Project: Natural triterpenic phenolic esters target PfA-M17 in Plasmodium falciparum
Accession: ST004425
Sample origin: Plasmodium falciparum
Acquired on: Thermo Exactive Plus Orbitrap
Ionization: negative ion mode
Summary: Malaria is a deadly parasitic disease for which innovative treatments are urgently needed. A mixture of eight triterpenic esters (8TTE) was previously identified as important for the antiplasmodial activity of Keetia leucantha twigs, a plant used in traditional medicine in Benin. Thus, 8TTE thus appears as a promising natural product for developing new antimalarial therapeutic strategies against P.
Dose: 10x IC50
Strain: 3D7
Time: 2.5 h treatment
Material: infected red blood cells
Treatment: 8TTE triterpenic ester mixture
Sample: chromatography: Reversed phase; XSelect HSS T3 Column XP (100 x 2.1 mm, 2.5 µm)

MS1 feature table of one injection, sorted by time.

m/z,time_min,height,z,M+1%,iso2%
116.928,0.08,7.4e5,-,-,-
141.016,0.09,4.7e6,1,0,-
96.969,0.12,1.0e6,-,-,-
174.956,0.22,1.2e6,-,-,-
96.969,0.40,9.6e5,-,-,-
116.928,0.40,9.0e5,-,-,-
217.002,0.46,2.5e6,-,-,-
299.005,0.47,4.4e5,-,-,-
96.969,0.48,9.8e5,-,-,-
116.928,0.50,9.4e5,-,-,-
96.969,0.58,1.0e6,-,-,-
96.969,0.65,9.7e5,-,-,-
155.001,0.76,7.9e5,-,-,-
116.928,0.78,1.1e6,-,-,-
202.025,0.79,1.4e6,-,-,-
202.026,0.81,4.0e6,1,12,6
236.991,0.81,9.6e5,1,4,16
176.980,0.81,6.1e5,1,6,44
343.036,0.82,3.8e6,1,28,32
425.039,0.83,5.3e5,1,27,24
284.028,0.84,4.8e5,1,28,15
365.030,0.85,3.0e6,1,13,12
447.033,0.86,2.5e6,1,19,13
529.036,0.86,7.5e5,1,22,12
169.047,0.87,7.8e5,-,-,-
611.038,0.87,4.2e5,1,26,12
116.928,0.88,6.2e5,-,-,-
143.020,0.89,1.0e6,-,-,-
141.013,0.91,9.6e5,-,-,-
169.047,0.96,8.3e5,-,-,-
223.013,0.99,5.2e5,1,7,-
305.012,0.99,4.3e5,-,-,-
87.045,1.02,4.5e6,-,-,-
119.034,1.06,4.8e5,-,-,-
223.014,1.06,4.7e5,-,-,-
169.047,1.09,1.0e6,-,-,-
158.988,1.12,1.2e6,-,-,-
140.970,1.13,8.7e5,-,-,-
772.010,1.14,6.5e5,1,24,-
223.013,1.16,9.7e5,-,-,-
305.012,1.18,7.7e5,-,-,-
463.007,1.18,5.2e5,1,27,-
764.024,1.19,7.9e5,-,-,-
141.032,1.19,4.7e5,-,-,-
756.036,1.20,5.6e5,1,18,-
158.988,1.20,2.2e6,-,-,-
223.014,1.21,9.2e5,-,-,-
797.038,1.22,2.0e6,1,21,7
127.001,1.22,7.1e5,-,-,-
155.032,1.22,4.2e5,-,-,-
723.022,1.23,6.5e5,2,59,-
731.009,1.24,4.8e6,1,20,6
169.047,1.24,2.2e6,1,8,-
141.006,1.24,1.3e6,-,-,-
251.050,1.24,5.0e5,-,-,-
582.978,1.25,3.0e6,1,15,12
336.970,1.25,2.3e6,1,11,13
141.028,1.25,2.1e6,1,5,-
140.970,1.25,1.8e6,1,4,-
746.983,1.25,1.6e6,1,18,17
141.061,1.25,1.6e6,1,6,-
102.056,1.25,1.4e6,-,-,-
141.005,1.25,1.3e6,-,-,-
141.032,1.25,9.6e5,-,-,-
141.000,1.25,8.8e5,-,-,-
140.778,1.25,8.3e5,-,-,-
779.997,1.25,4.3e5,-,-,-
500.975,1.26,2.9e6,1,17,12
418.972,1.26,2.8e6,1,10,16
664.981,1.26,2.6e6,1,18,13
141.001,1.26,8.3e5,-,-,-
254.967,1.26,4.7e5,-,-,-
141.019,1.27,3.1e6,-,-,-
173.103,1.27,1.6e6,-,-,-
446.041,1.27,5.4e5,-,-,-
236.064,1.28,4.0e6,-,-,-
145.061,1.28,3.1e6,-,-,-
266.061,1.28,2.4e6,1,10,-
348.064,1.28,2.4e6,1,9,-
430.066,1.28,1.3e6,1,15,-
512.069,1.28,7.3e5,1,26,-
594.072,1.28,6.4e5,-,-,-
364.038,1.28,4.8e5,-,-,-
102.056,1.29,4.8e6,1,4,-
131.046,1.29,3.4e6,-,-,-
88.040,1.29,2.3e6,1,9,-
334.048,1.29,9.6e5,-,-,-
318.067,1.29,8.4e5,-,-,-
238.030,1.29,7.5e5,-,-,-
320.032,1.29,6.9e5,-,-,-
255.106,1.29,6.2e5,-,-,-
416.051,1.29,5.2e5,-,-,-
350.043,1.29,4.9e5,-,-,-
377.054,1.29,4.3e5,-,-,-
321.079,1.30,4.6e6,1,11,-
186.037,1.30,4.3e6,1,5,-
401.096,1.30,3.6e6,1,14,3
213.048,1.30,3.4e6,1,6,-
156.027,1.30,3.0e6,-,-,-
201.025,1.30,2.3e6,-,-,-
309.067,1.30,1.8e6,-,-,-
263.096,1.30,1.8e6,-,-,-
483.099,1.30,1.6e6,-,-,-
200.053,1.30,1.6e6,-,-,-
118.050,1.30,1.5e6,1,17,4
252.045,1.30,1.5e6,-,-,-
155.001,1.30,1.4e6,-,-,-
295.051,1.30,9.3e5,-,-,-
391.070,1.30,9.3e5,-,-,-
403.082,1.30,8.4e5,-,-,-
565.101,1.30,7.2e5,-,-,-
217.002,1.30,7.2e5,-,-,-
261.058,1.30,4.9e5,-,-,-
104.035,1.31,4.4e6,1,3,-
89.024,1.31,3.4e6,-,-,-
130.050,1.31,3.2e6,1,7,12
180.059,1.31,2.3e6,-,-,-
146.064,1.31,1.6e6,1,15,-
334.124,1.31,1.5e6,-,-,-
101.024,1.31,1.2e6,-,-,-
282.118,1.31,1.2e6,-,-,-
364.115,1.31,1.2e6,-,-,-
113.035,1.31,1.2e6,-,-,-
335.067,1.31,1.0e6,-,-,-
391.125,1.31,8.7e5,-,-,-
334.104,1.31,6.3e5,-,-,-
212.053,1.31,6.1e5,-,-,-
149.045,1.31,5.2e5,-,-,-
269.087,1.31,5.0e5,-,-,-
256.090,1.31,4.2e5,-,-,-
311.108,1.32,2.9e6,1,8,8
405.141,1.32,2.0e6,1,14,-
348.120,1.32,1.4e6,1,10,-
127.051,1.32,1.1e6,-,-,-
310.113,1.32,1.1e6,-,-,-
378.130,1.32,7.7e5,-,-,-
392.159,1.32,7.6e5,1,17,-
214.048,1.32,7.2e5,-,-,-
128.035,1.32,5.4e5,-,-,-
579.173,1.32,4.4e5,-,-,-
130.050,1.33,4.6e6,1,5,8
369.143,1.33,2.0e6,1,11,-
333.078,1.33,1.3e6,1,11,9
513.144,1.33,4.5e5,-,-,-
89.024,1.34,3.8e6,1,4,-
104.035,1.34,3.2e6,-,-,-
735.268,1.34,9.1e5,1,32,11
119.034,1.35,3.3e6,1,5,3
238.088,1.35,2.1e6,-,-,-
713.286,1.35,1.2e6,1,35,11
131.034,1.35,9.6e5,-,-,-
161.045,1.36,3.6e6,1,7,2
113.024,1.36,2.3e6,-,-,-
140.011,1.36,2.0e6,-,-,-
101.024,1.36,1.6e6,-,-,-
359.118,1.36,1.5e6,1,15,-
236.571,1.36,4.4e5,-,-,-
143.034,1.37,2.1e6,1,10,-
237.116,1.37,1.0e6,-,-,-
149.045,1.37,7.4e5,-,-,-
477.174,1.38,1.2e6,1,17,6
237.190,1.38,8.1e5,1,11,-
237.080,1.38,7.3e5,-,-,-
419.168,1.38,5.4e5,1,23,-
658.254,1.39,1.6e6,1,25,7
130.061,1.39,9.5e5,1,5,-
600.218,1.39,8.7e5,1,22,-
237.118,1.39,5.5e5,-,-,-
616.206,1.39,4.8e5,1,24,-
114.055,1.40,2.2e6,-,-,-
368.159,1.40,5.1e5,-,-,-
378.109,1.41,4.6e6,1,11,4
310.124,1.41,6.1e5,1,18,-
114.055,1.42,4.7e6,1,7,-
89.024,1.42,2.7e6,-,-,-
422.141,1.42,2.4e6,1,16,-
328.126,1.42,6.5e5,1,8,-
313.127,1.42,5.8e5,-,-,-
320.074,1.43,3.3e6,-,-,-
603.221,1.43,6.1e5,1,17,-
561.174,1.44,7.3e5,1,13,-
113.024,1.45,1.2e6,-,-,-
297.121,1.45,8.5e5,1,12,-
458.180,1.45,6.3e5,-,-,-
323.076,1.47,2.9e6,-,-,-
281.030,1.47,8.8e5,1,8,-
101.024,1.47,6.7e5,-,-,-
387.143,1.47,5.0e5,1,16,-
425.144,1.48,1.6e6,1,13,-
130.050,1.48,1.1e6,-,-,-
215.032,1.48,8.0e5,-,-,-
272.089,1.48,7.1e5,1,9,-
294.118,1.49,1.9e6,1,12,-
400.091,1.49,4.7e5,-,-,-
143.034,1.52,8.0e5,-,-,-
154.061,1.53,7.5e5,1,8,-
196.058,1.55,4.2e5,1,10,10
116.928,1.56,4.4e5,-,-,-
87.045,1.57,4.7e6,-,-,-
116.071,1.59,9.4e5,-,-,-
222.014,1.60,1.8e6,-,-,-
324.081,1.60,1.6e6,1,10,-
296.134,1.65,3.0e6,1,12,1
279.071,1.66,6.0e5,-,-,-
376.151,1.66,5.7e5,1,13,4
299.136,1.67,2.2e6,1,11,-
255.131,1.67,2.1e6,1,11,-
117.075,1.67,1.4e6,1,2,-
142.020,1.67,8.3e5,-,-,-
280.077,1.69,9.3e5,1,11,-
214.048,1.69,4.3e5,1,6,7
87.045,1.71,3.9e6,-,-,-
128.071,1.71,2.5e6,-,-,-
211.000,1.72,1.3e6,1,6,1
271.021,1.72,9.7e5,1,8,2
156.990,1.73,1.9e6,-,-,-
174.956,1.74,4.9e5,-,-,-
210.074,1.76,2.2e6,1,9,-
292.077,1.76,4.5e5,1,11,-
497.185,1.83,1.4e6,1,19,3
168.066,1.85,1.4e6,-,-,-
96.969,1.85,5.5e5,-,-,-
168.066,1.90,2.6e6,-,-,-
174.956,1.90,5.2e5,-,-,-
116.928,1.92,9.0e5,-,-,-
96.969,1.94,6.6e5,-,-,-
87.045,1.95,4.3e6,-,-,-
156.990,1.95,2.1e6,1,5,-
223.019,1.96,4.3e6,-,-,-
168.066,1.97,3.6e6,1,9,-
148.043,1.97,9.3e5,1,4,-
87.045,1.98,4.7e6,-,-,-
201.025,1.98,4.4e5,1,15,-
87.045,2.00,4.5e6,-,-,-
87.045,2.06,4.0e6,-,-,-
319.075,2.06,1.1e6,1,11,8
312.049,2.06,1.0e6,1,10,5
246.020,2.06,4.6e5,1,6,7
297.093,2.06,4.4e5,1,11,9
208.912,2.08,4.9e5,-,-,-
116.928,2.09,1.1e6,-,-,-
174.956,2.09,5.7e5,-,-,-
208.912,2.14,5.5e5,-,-,-
257.878,2.14,5.0e5,-,-,-
149.046,2.15,4.6e5,-,-,-
155.001,2.17,5.8e5,-,-,-
217.002,2.18,1.2e6,1,7,2
116.928,2.21,1.2e6,-,-,-
156.990,2.28,1.6e6,-,-,-
305.022,2.28,1.6e6,-,-,-
96.969,2.28,6.5e5,-,-,-
409.098,2.29,1.1e6,-,-,-
142.019,2.29,9.8e5,-,-,-
387.116,2.30,4.6e6,1,13,-
87.045,2.31,4.2e6,-,-,-
96.969,2.32,6.4e5,-,-,-
132.012,2.32,4.8e5,-,-,-
253.085,2.34,3.0e6,1,9,4
335.088,2.34,5.3e5,1,11,5
87.045,2.37,4.7e6,-,-,-
116.928,2.37,1.2e6,-,-,-
87.045,2.41,4.7e6,-,-,-
96.969,2.43,6.7e5,-,-,-
130.087,2.45,9.1e5,-,-,-
87.045,2.46,4.6e6,-,-,-
96.969,2.48,6.7e5,-,-,-
87.045,2.50,4.5e6,-,-,-
131.090,2.50,2.6e6,-,-,-
228.063,2.50,5.1e5,-,-,-
116.928,2.51,1.3e6,-,-,-
294.092,2.51,1.1e6,1,12,-
310.149,2.54,5.4e5,1,15,-
87.045,2.56,4.3e6,1,5,-
261.181,2.56,1.9e6,1,13,-
436.239,2.56,7.2e5,1,19,-
299.136,2.56,4.5e5,1,16,8
188.045,2.56,4.4e5,-,-,-
228.063,2.58,6.5e5,1,9,-
365.165,2.58,5.7e5,-,-,-
305.022,2.68,4.7e5,-,-,-
333.048,2.73,9.9e5,1,12,-
174.956,2.73,6.9e5,-,-,-
150.041,2.74,8.1e5,1,7,-
228.063,2.75,6.2e5,-,-,-
436.239,2.77,5.9e5,1,20,-
261.181,2.78,2.8e6,1,14,-
226.074,2.78,1.1e6,-,-,-
96.969,2.78,6.7e5,-,-,-
310.149,2.79,4.2e5,1,18,-
87.045,2.80,4.0e6,-,-,-
174.956,2.80,7.3e5,-,-,-
189.051,2.80,5.2e5,1,6,-
333.142,2.82,2.2e6,1,20,1
311.160,2.82,1.9e6,1,18,-
174.956,2.84,6.5e5,-,-,-
383.121,2.85,2.8e6,1,19,2
361.139,2.85,2.1e6,1,19,4
276.053,2.86,6.0e5,1,11,4
262.068,2.87,2.5e6,-,-,-
189.051,2.87,1.4e6,-,-,-
116.928,2.88,1.4e6,-,-,-
87.045,2.89,4.0e6,-,-,-
203.066,2.90,7.3e5,1,8,-
116.928,2.91,1.4e6,-,-,-
135.031,2.92,1.8e6,-,-,-
131.090,2.94,1.9e6,-,-,-
316.104,2.98,5.3e5,1,17,-
217.033,3.01,2.6e6,1,8,-
293.051,3.01,1.4e6,1,11,-
92.025,3.01,6.9e5,1,6,-
96.969,3.01,6.4e5,-,-,-
299.036,3.01,5.3e5,1,11,-
189.051,3.02,3.7e6,1,7,1
116.928,3.02,1.4e6,-,-,-
87.045,3.03,4.1e6,-,-,-
87.045,3.05,3.9e6,-,-,-
116.928,3.05,1.3e6,-,-,-
237.090,3.08,6.2e5,-,-,-
116.928,3.09,1.4e6,-,-,-
253.085,3.12,2.8e6,1,9,-
130.087,3.12,1.6e6,-,-,-
87.045,3.13,4.2e6,-,-,-
146.045,3.13,8.6e5,-,-,-
217.002,3.14,1.6e6,-,-,-
223.019,3.14,1.2e6,1,7,2
156.990,3.14,8.1e5,-,-,-
134.047,3.14,7.7e5,-,-,-
155.001,3.14,6.6e5,-,-,-
201.025,3.15,5.0e5,1,6,-
128.035,3.20,1.4e6,-,-,-
147.048,3.20,1.3e6,-,-,-
246.072,3.21,4.7e5,1,10,-
130.087,3.22,8.5e5,-,-,-
250.030,3.22,6.7e5,1,8,-
160.935,3.23,4.7e5,-,-,-
228.048,3.24,2.8e6,1,7,1
168.027,3.24,1.1e6,1,7,2
102.056,3.24,6.5e5,-,-,-
219.061,3.25,5.5e5,-,-,-
116.928,3.26,1.6e6,-,-,-
337.062,3.26,9.5e5,1,12,-
375.151,3.26,5.0e5,1,15,-
102.056,3.27,1.1e6,-,-,-
484.114,3.28,5.0e5,-,-,-
331.053,3.30,5.7e5,-,-,-
146.052,3.31,4.8e5,-,-,-
245.970,3.32,5.3e5,1,8,-
145.996,3.32,5.3e5,-,-,-
102.056,3.33,1.8e6,-,-,-
146.058,3.33,6.8e5,1,7,-
146.033,3.34,9.6e5,1,7,-
146.093,3.34,6.1e5,1,8,-
146.032,3.35,8.2e5,1,8,-
145.996,3.35,7.7e5,-,-,-
146.062,3.35,4.3e5,1,10,-
316.083,3.37,1.1e6,1,14,-
146.093,3.37,6.3e5,1,7,-
102.056,3.38,2.0e6,-,-,-
146.063,3.38,5.3e5,-,-,-
146.042,3.39,3.7e6,-,-,-
244.022,3.41,9.2e5,-,-,-
146.032,3.41,9.0e5,-,-,-
87.045,3.42,4.1e6,1,5,-
373.208,3.43,1.5e6,1,19,-
245.970,3.43,6.8e5,-,-,-
174.956,3.43,6.1e5,-,-,-
116.928,3.44,1.3e6,-,-,-
316.083,3.44,1.1e6,-,-,-
145.794,3.45,6.0e5,-,-,-
102.056,3.47,3.1e6,1,5,-
294.101,3.47,1.2e6,-,-,-
119.034,3.47,4.4e5,-,-,-
145.997,3.49,1.3e6,1,7,-
129.038,3.49,1.2e6,1,15,-
146.053,3.49,6.7e5,-,-,-
229.082,3.49,5.3e5,-,-,-
146.020,3.49,4.8e5,-,-,-
146.092,3.49,4.4e5,-,-,-
146.064,3.50,5.2e5,-,-,-
244.021,3.52,9.3e5,-,-,-
146.094,3.52,7.6e5,-,-,-
146.048,3.53,3.2e6,-,-,-
146.049,3.54,1.5e6,-,-,-
146.050,3.54,9.8e5,-,-,-
146.063,3.54,4.8e5,-,-,-
146.051,3.54,4.5e5,-,-,-
146.033,3.55,8.1e5,-,-,-
228.048,3.55,7.9e5,-,-,-
146.059,3.55,6.3e5,1,9,-
102.056,3.56,1.7e6,-,-,-
244.022,3.56,8.0e5,-,-,-
141.016,3.58,1.6e6,-,-,-
87.045,3.64,3.6e6,-,-,-
128.035,3.67,4.7e6,-,-,-
174.956,3.67,4.6e5,-,-,-
141.016,3.68,3.6e6,1,4,-
243.097,3.68,8.1e5,1,12,-
228.048,3.69,2.4e6,1,8,1
168.027,3.69,1.0e6,1,6,-
132.030,3.70,9.1e5,-,-,-
